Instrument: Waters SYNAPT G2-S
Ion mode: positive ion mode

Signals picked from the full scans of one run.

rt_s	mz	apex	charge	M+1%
258	948.241	1.4e3	-	-
258	1097.270	8.8e2	-	-
258	1021.261	8.8e2	-	-
260	906.220	1.6e3	-	-
261	949.241	1.1e3	-	-
261	1055.261	8.8e2	-	-
271	235.054	1.8e4	-	-
271	874.226	1.0e3	-	-
271	514.513	1.6e3	-	-
271	1130.254	9.3e2	-	-
271	537.143	9.0e2	-	-
273	947.249	9.0e2	-	-
273	1023.255	9.2e2	-	-
273	202.110	1.3e3	-	-
274	981.242	8.7e2	-	-
274	1021.256	1.1e3	-	-
274	260.177	2.6e5	1	13
275	201.107	1.2e4	-	-
281	949.232	9.0e2	-	-
281	909.215	1.1e3	-	-
282	687.169	1.2e3	-	-
282	237.052	9.0e2	-	-
282	1096.270	8.9e2	-	-
283	1054.247	1.3e3	-	-
284	1097.269	8.8e2	-	-
284	332.319	2.6e4	-	-
284	249.069	2.8e3	-	-
284	236.056	2.1e3	1	10
284	947.239	1.3e3	-	-
286	983.231	9.1e2	1	75
287	834.200	1.7e3	-	-
288	906.216	2.1e3	-	-
288	873.225	1.4e3	1	77
288	1056.241	1.1e3	-	-
290	116.999	1.7e3	-	-
293	333.323	6.4e3	-	-
293	458.453	1.8e3	-	-
294	983.230	8.9e2	-	-
295	834.200	2.0e3	-	-
295	1055.246	1.5e3	1	53
295	1023.254	8.9e2	-	-
297	832.201	2.6e3	-	-
299	949.238	1.2e3	-	-
299	947.246	9.1e2	-	-
299	948.240	1.3e3	1	47
299	1021.254	1.0e3	-	-
301	908.215	1.6e3	-	-
301	835.200	1.0e3	-	-
301	1021.261	9.8e2	-	-
301	1056.246	1.3e3	-	-
301	1023.261	9.9e2	1	71
301	982.231	1.4e3	-	-
302	687.170	1.1e3	1	44
302	1095.269	9.7e2	1	75
303	334.326	9.1e2	-	-
308	874.226	1.2e3	1	63
309	949.242	1.1e3	-	-
311	907.217	1.8e3	-	-
312	1022.259	1.2e3	1	80
314	948.242	1.2e3	-	-
315	612.155	1.1e3	-	-
316	761.185	1.0e3	1	24
321	832.201	2.4e3	-	-
322	873.225	1.4e3	-	-
322	1021.257	1.2e3	-	-
323	1022.251	8.9e2	-	-
324	1056.248	1.0e3	-	-
324	947.241	1.2e3	-	-
325	833.209	1.3e3	-	-
325	983.229	9.0e2	-	-
325	284.322	9.2e2	-	-
325	906.207	9.0e2	-	-
325	947.249	8.9e2	-	-
328	514.513	1.4e3	-	-
328	980.232	1.3e3	-	-
328	874.224	1.2e3	-	-
329	1023.259	9.3e2	-	-
331	908.206	9.4e2	-	-
336	873.232	1.3e3	-	-
338	907.217	1.5e3	-	-
339	948.243	9.8e2	-	-
342	834.199	1.5e3	-	-
342	947.241	1.3e3	-	-
343	907.218	1.3e3	-	-
344	980.236	9.1e2	-	-
344	834.204	1.1e3	-	-
352	218.133	1.3e5	1	10
352	159.062	1.2e4	-	-
352	144.099	1.6e3	-	-
352	906.216	1.3e3	-	-
355	85.028	1.6e4	1	5
355	980.238	8.8e2	-	-
358	160.065	9.2e2	-	-
360	686.163	1.1e3	-	-
360	980.231	1.2e3	-	-
364	833.201	1.5e3	-	-
364	982.229	8.7e2	1	74
364	906.217	1.3e3	-	-
364	948.247	8.6e2	-	-
366	907.217	1.2e3	-	-
